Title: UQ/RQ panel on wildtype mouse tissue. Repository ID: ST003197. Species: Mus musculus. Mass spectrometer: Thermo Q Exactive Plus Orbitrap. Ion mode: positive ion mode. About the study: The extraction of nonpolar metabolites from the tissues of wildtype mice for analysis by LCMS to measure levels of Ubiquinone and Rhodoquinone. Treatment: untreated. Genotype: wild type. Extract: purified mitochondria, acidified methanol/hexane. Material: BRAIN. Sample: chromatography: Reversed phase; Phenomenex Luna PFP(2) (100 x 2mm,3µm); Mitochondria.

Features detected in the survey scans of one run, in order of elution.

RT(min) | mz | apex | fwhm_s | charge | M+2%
9.64 | 896.730 | 3.3e4 | 12 | - | -
9.66 | 730.556 | 4.6e4 | 2 | - | -
9.66 | 638.642 | 3.7e4 | 7 | - | -
9.67 | 834.480 | 1.3e5 | 56 | - | -
9.67 | 611.634 | 3.5e4 | 2 | - | -
9.68 | 866.442 | 6.6e4 | 115 | - | -
9.69 | 879.396 | 1.1e5 | 2 | 1 | 61
9.69 | 819.586 | 6.3e4 | 10 | - | -
9.69 | 882.405 | 5.5e4 | 3 | - | -
9.69 | 688.521 | 5.3e4 | 294 | - | -
9.69 | 878.384 | 5.2e4 | 3 | - | -
9.69 | 905.399 | 5.1e4 | 1 | - | -
9.69 | 625.307 | 4.8e4 | 2 | - | -
9.69 | 683.430 | 3.8e4 | 1 | - | -
9.69 | 704.520 | 3.6e4 | 12 | - | -
9.69 | 639.404 | 3.5e4 | 2 | 2 | -
9.69 | 922.725 | 3.4e4 | 10 | - | -
9.69 | 876.474 | 3.3e4 | 14 | - | -
9.69 | 611.318 | 3.1e4 | 1 | - | -
9.69 | 604.351 | 8.2e4 | 1 | - | -
9.69 | 648.372 | 6.8e4 | 2 | - | -
9.69 | 692.402 | 6.5e4 | 1 | - | -
9.69 | 650.397 | 6.2e4 | 1 | - | -
9.69 | 686.402 | 5.8e4 | 8 | - | -
9.69 | 601.441 | 3.9e4 | 1 | 2 | -
9.69 | 736.437 | 3.8e4 | 1 | - | -
9.69 | 694.414 | 3.7e4 | 1 | - | -
9.69 | 862.525 | 7.6e4 | 2 | - | -
9.69 | 606.363 | 6.7e4 | 2 | 1 | -
9.69 | 694.421 | 4.0e4 | 1 | 1 | -
9.69 | 697.451 | 6.2e4 | 1 | - | -
9.69 | 645.485 | 3.7e4 | 2 | - | -
9.69 | 701.396 | 9.0e4 | 1 | - | -
9.69 | 890.426 | 7.4e4 | 1 | - | -
9.69 | 872.534 | 6.8e4 | 1 | - | -
9.69 | 745.418 | 5.1e4 | 1 | - | -
9.69 | 609.308 | 4.1e4 | 1 | - | -
9.70 | 629.314 | 8.9e4 | 1 | 1 | -
9.70 | 686.393 | 5.4e4 | 2 | - | -
9.70 | 625.389 | 4.8e4 | 1 | - | -
9.70 | 673.342 | 4.4e4 | 1 | - | -
9.70 | 985.629 | 1.1e5 | 1 | - | -
9.70 | 814.647 | 9.3e4 | 0 | - | -
9.70 | 986.650 | 9.2e4 | 1 | - | -
9.70 | 950.756 | 8.8e4 | 2 | - | -
9.70 | 759.584 | 7.3e4 | 0 | - | -
9.70 | 765.062 | 5.6e4 | 2 | - | -
9.70 | 620.432 | 5.8e4 | 1 | - | -
9.70 | 860.597 | 3.4e4 | 1 | - | -
9.70 | 764.896 | 1.5e5 | 1 | 3 | -
9.70 | 928.765 | 9.9e4 | 2 | - | -
9.70 | 804.017 | 7.4e4 | 1 | - | -
9.70 | 791.842 | 6.2e4 | 1 | - | -
9.70 | 910.447 | 5.7e4 | 1 | - | -
9.71 | 790.232 | 1.4e5 | 2 | - | -
9.71 | 738.504 | 1.4e5 | 3 | - | -
9.71 | 976.768 | 9.8e4 | 2 | - | -
9.71 | 698.432 | 6.2e4 | 1 | - | -
9.71 | 658.377 | 4.3e4 | 2 | - | -
9.71 | 615.629 | 3.9e4 | 1 | - | -
9.71 | 713.440 | 3.5e4 | 2 | - | -
9.71 | 773.531 | 1.3e5 | 1 | - | -
9.71 | 905.451 | 1.3e5 | 2 | - | -
9.71 | 840.931 | 8.9e4 | 1 | - | -
9.71 | 912.744 | 6.4e4 | 1 | - | -
9.71 | 899.732 | 5.6e4 | 1 | - | -
9.71 | 669.419 | 5.2e4 | 2 | - | -
9.71 | 606.356 | 3.3e4 | 1 | - | -
9.71 | 792.007 | 1.3e5 | 1 | - | -
9.71 | 952.769 | 1.1e5 | 3 | - | -
9.71 | 874.469 | 9.8e4 | 1 | - | -
9.71 | 858.733 | 8.5e4 | 5 | 1 | -
9.71 | 932.454 | 8.0e4 | 1 | - | -
9.71 | 634.368 | 5.3e4 | 2 | - | -
9.71 | 861.607 | 4.3e4 | 1 | - | -
9.71 | 888.440 | 1.1e5 | 1 | - | -
9.71 | 803.003 | 6.9e4 | 1 | - | -
9.71 | 729.432 | 5.0e4 | 1 | - | -
9.71 | 848.621 | 4.6e4 | 2 | - | -
9.71 | 620.438 | 4.4e4 | 1 | - | -
9.72 | 853.953 | 1.2e5 | 3 | - | -
9.72 | 817.983 | 1.1e5 | 1 | - | -
9.72 | 864.477 | 1.1e5 | 1 | - | -
9.72 | 831.964 | 9.3e4 | 1 | - | -
9.72 | 836.958 | 9.3e4 | 2 | - | -
9.72 | 783.000 | 8.6e4 | 1 | - | -
9.72 | 841.975 | 8.0e4 | 1 | - | -
9.72 | 804.003 | 1.3e5 | 1 | - | -
9.72 | 947.558 | 1.2e5 | 2 | - | -
9.72 | 872.471 | 1.1e5 | 1 | - | -
9.72 | 960.348 | 1.1e5 | 1 | 1 | -
9.72 | 884.747 | 1.0e5 | 2 | 1 | 52
9.72 | 772.988 | 1.2e5 | 1 | - | -
9.72 | 763.496 | 1.1e5 | 1 | - | -
9.72 | 887.916 | 1.0e5 | 1 | 2 | -
9.72 | 900.457 | 1.0e5 | 3 | - | -
9.72 | 915.441 | 9.2e4 | 1 | - | -
9.72 | 656.571 | 8.4e4 | 3 | - | -
9.72 | 866.964 | 8.4e4 | 1 | - | -
9.72 | 896.915 | 8.4e4 | 1 | - | -
9.72 | 639.568 | 4.8e4 | 1 | - | -
9.72 | 969.373 | 1.4e5 | 2 | - | -
9.72 | 996.383 | 1.3e5 | 1 | 1 | -
9.72 | 878.455 | 1.2e5 | 2 | - | -
9.72 | 874.460 | 1.2e5 | 1 | - | -
9.72 | 838.946 | 1.2e5 | 2 | 2 | -
9.72 | 913.927 | 9.5e4 | 1 | - | -
9.72 | 904.420 | 9.0e4 | 1 | - | -
9.72 | 779.008 | 8.8e4 | 1 | - | -
9.72 | 814.960 | 1.3e5 | 1 | - | -
9.72 | 840.952 | 1.2e5 | 2 | - | -
9.72 | 953.379 | 1.2e5 | 2 | - | -
9.72 | 673.865 | 9.1e4 | 2 | - | -
9.72 | 935.432 | 8.7e4 | 1 | - | -
9.72 | 745.565 | 8.0e4 | 3 | - | -
9.72 | 901.909 | 5.1e4 | 2 | - | -
9.73 | 887.451 | 1.5e5 | 2 | - | -
9.73 | 809.458 | 1.4e5 | 1 | - | -
9.73 | 870.953 | 1.2e5 | 2 | 1 | -
9.73 | 909.432 | 1.2e5 | 2 | - | -
9.73 | 818.451 | 1.2e5 | 2 | - | -
9.73 | 910.431 | 1.1e5 | 2 | 2 | -
9.73 | 718.543 | 1.1e5 | 2 | - | -
9.73 | 800.000 | 1.1e5 | 1 | - | -
9.73 | 823.957 | 1.0e5 | 2 | - | -
9.73 | 916.442 | 1.0e5 | 2 | - | -
9.73 | 973.391 | 8.4e4 | 1 | - | -
9.73 | 956.387 | 8.0e4 | 1 | - | -
9.73 | 871.971 | 5.8e4 | 1 | - | -
9.73 | 625.397 | 5.2e4 | 2 | - | -
9.73 | 779.570 | 1.4e5 | 2 | - | -
9.73 | 845.953 | 1.4e5 | 2 | - | -
9.73 | 873.467 | 1.3e5 | 3 | - | -
9.73 | 856.451 | 1.3e5 | 2 | - | -
9.73 | 972.375 | 1.3e5 | 2 | - | -
9.73 | 891.461 | 1.3e5 | 3 | - | -
9.73 | 898.728 | 1.1e5 | 2 | - | -
9.73 | 875.729 | 1.1e5 | 5 | - | -
9.73 | 832.950 | 1.1e5 | 2 | - | -
9.73 | 899.934 | 8.2e4 | 1 | - | -
9.73 | 803.006 | 6.4e4 | 2 | - | -
9.73 | 882.509 | 1.5e5 | 3 | - | -
9.73 | 837.963 | 1.3e5 | 3 | - | -
9.73 | 878.952 | 1.3e5 | 2 | 2 | -
9.73 | 875.476 | 1.2e5 | 1 | - | -
9.73 | 771.996 | 1.2e5 | 2 | - | -
9.73 | 859.961 | 1.1e5 | 1 | 1 | -
9.73 | 938.422 | 1.1e5 | 1 | - | -
9.73 | 931.453 | 1.1e5 | 2 | 1 | -
9.73 | 854.970 | 1.0e5 | 1 | 2 | -
9.73 | 836.970 | 1.0e5 | 1 | - | -
9.73 | 908.442 | 9.9e4 | 1 | - | -
9.73 | 770.006 | 9.6e4 | 1 | - | -
9.73 | 872.709 | 5.9e4 | 2 | - | -
9.73 | 811.485 | 1.3e5 | 2 | - | -
9.73 | 955.379 | 1.1e5 | 1 | - | -
9.73 | 869.960 | 1.1e5 | 2 | - | -
9.73 | 717.560 | 1.1e5 | 2 | - | -
9.73 | 775.005 | 7.7e4 | 2 | - | -
9.73 | 699.532 | 7.5e4 | 3 | - | -
9.73 | 743.420 | 6.1e4 | 1 | - | -
9.73 | 846.962 | 1.3e5 | 2 | - | -
9.73 | 795.490 | 1.3e5 | 1 | 2 | -
9.73 | 808.470 | 1.3e5 | 0 | - | -
9.73 | 721.565 | 1.3e5 | 3 | - | -
9.73 | 737.572 | 1.2e5 | 3 | - | -
9.73 | 824.960 | 1.1e5 | 2 | - | -
9.73 | 964.381 | 1.1e5 | 1 | - | -
9.73 | 895.919 | 9.6e4 | 0 | - | -
9.73 | 764.978 | 8.4e4 | 3 | - | -
9.73 | 705.560 | 7.8e4 | 3 | - | -
9.73 | 816.982 | 1.4e5 | 2 | 1 | -
9.73 | 879.939 | 1.4e5 | 1 | - | -
9.73 | 810.007 | 1.3e5 | 1 | - | -
9.73 | 783.006 | 1.2e5 | 3 | - | -
9.73 | 839.559 | 1.2e5 | 2 | - | -
9.73 | 851.953 | 1.1e5 | 2 | - | -
9.73 | 862.965 | 1.0e5 | 2 | 1 | -
9.73 | 674.370 | 1.0e5 | 2 | - | -
9.73 | 948.552 | 9.8e4 | 1 | - | -
9.73 | 952.392 | 9.7e4 | 1 | - | -
9.73 | 759.423 | 9.6e4 | 2 | - | -
9.73 | 907.448 | 9.3e4 | 2 | - | -
9.73 | 861.962 | 8.9e4 | 1 | - | -
9.73 | 763.995 | 7.8e4 | 2 | - | -
9.73 | 665.870 | 5.2e4 | 1 | - | -
9.74 | 850.964 | 1.4e5 | 2 | - | -
9.74 | 811.000 | 1.3e5 | 2 | - | -
9.74 | 868.955 | 7.9e4 | 1 | - | -
9.74 | 661.866 | 7.3e4 | 1 | 2 | -
9.74 | 734.708 | 7.0e4 | 2 | - | -
9.74 | 764.057 | 4.4e4 | 1 | - | -
9.74 | 848.962 | 1.4e5 | 2 | - | -
9.74 | 854.960 | 9.1e4 | 1 | - | -
9.74 | 627.202 | 4.9e4 | 1 | - | -
9.74 | 686.386 | 4.5e4 | 1 | - | -
9.74 | 841.966 | 1.1e5 | 1 | - | -
9.74 | 674.869 | 6.5e4 | 2 | - | -
9.74 | 751.400 | 4.6e4 | 1 | - | -
9.74 | 619.189 | 1.4e5 | 1 | - | -
